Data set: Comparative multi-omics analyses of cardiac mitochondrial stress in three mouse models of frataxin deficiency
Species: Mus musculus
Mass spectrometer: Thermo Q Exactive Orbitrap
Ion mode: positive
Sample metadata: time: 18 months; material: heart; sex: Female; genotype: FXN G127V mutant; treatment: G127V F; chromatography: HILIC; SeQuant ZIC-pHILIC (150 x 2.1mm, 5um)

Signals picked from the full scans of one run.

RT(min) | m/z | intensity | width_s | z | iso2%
8.44 | 299.016 | 3.8e4 | 10 | - | -
8.44 | 161.092 | 3.8e4 | 12 | - | -
8.44 | 335.106 | 3.6e4 | 10 | - | -
8.44 | 216.227 | 3.5e4 | 23 | - | -
8.46 | 258.040 | 2.1e5 | 12 | - | -
8.46 | 219.098 | 1.6e5 | 11 | - | -
8.46 | 241.079 | 9.1e4 | 9 | - | -
8.46 | 354.058 | 7.0e4 | 10 | - | -
8.46 | 131.118 | 5.6e4 | 88 | - | -
8.46 | 161.071 | 5.2e4 | 83 | - | -
8.46 | 190.050 | 4.5e4 | 20 | - | -
8.46 | 353.033 | 3.2e4 | 12 | - | -
8.46 | 321.048 | 3.0e4 | 10 | - | -
8.48 | 242.062 | 1.0e5 | 11 | - | -
8.48 | 164.092 | 6.5e4 | 15 | - | -
8.48 | 103.131 | 6.1e4 | 81 | - | -
8.48 | 231.170 | 5.6e4 | 15 | - | -
8.48 | 126.091 | 3.5e4 | 63 | - | -
8.48 | 145.134 | 3.5e4 | 66 | - | -
8.50 | 104.103 | 1.9e5 | 5 | - | -
8.50 | 299.066 | 9.5e4 | 11 | - | -
8.50 | 267.137 | 5.6e4 | 13 | - | -
8.50 | 227.061 | 3.9e4 | 71 | - | -
8.50 | 260.044 | 3.9e4 | 37 | - | -
8.50 | 378.032 | 3.8e4 | 12 | - | -
8.50 | 138.103 | 3.0e4 | 15 | - | -
8.52 | 82.053 | 2.7e5 | 10 | - | -
8.52 | 104.110 | 1.8e5 | 12 | - | -
8.52 | 229.177 | 8.1e4 | 14 | - | -
8.52 | 104.112 | 7.8e4 | 15 | - | -
8.52 | 270.202 | 5.6e4 | 14 | - | -
8.52 | 193.144 | 5.1e4 | 90 | - | -
8.52 | 307.063 | 4.5e4 | 21 | - | -
8.52 | 267.111 | 4.2e4 | 10 | - | -
8.52 | 148.114 | 3.5e4 | 12 | - | -
8.52 | 140.070 | 3.1e4 | 6 | - | -
8.52 | 155.045 | 2.9e4 | 18 | - | -
8.54 | 105.104 | 9.7e4 | 17 | - | -
8.54 | 172.170 | 4.6e4 | 6 | - | -
8.54 | 292.070 | 4.4e4 | 12 | - | -
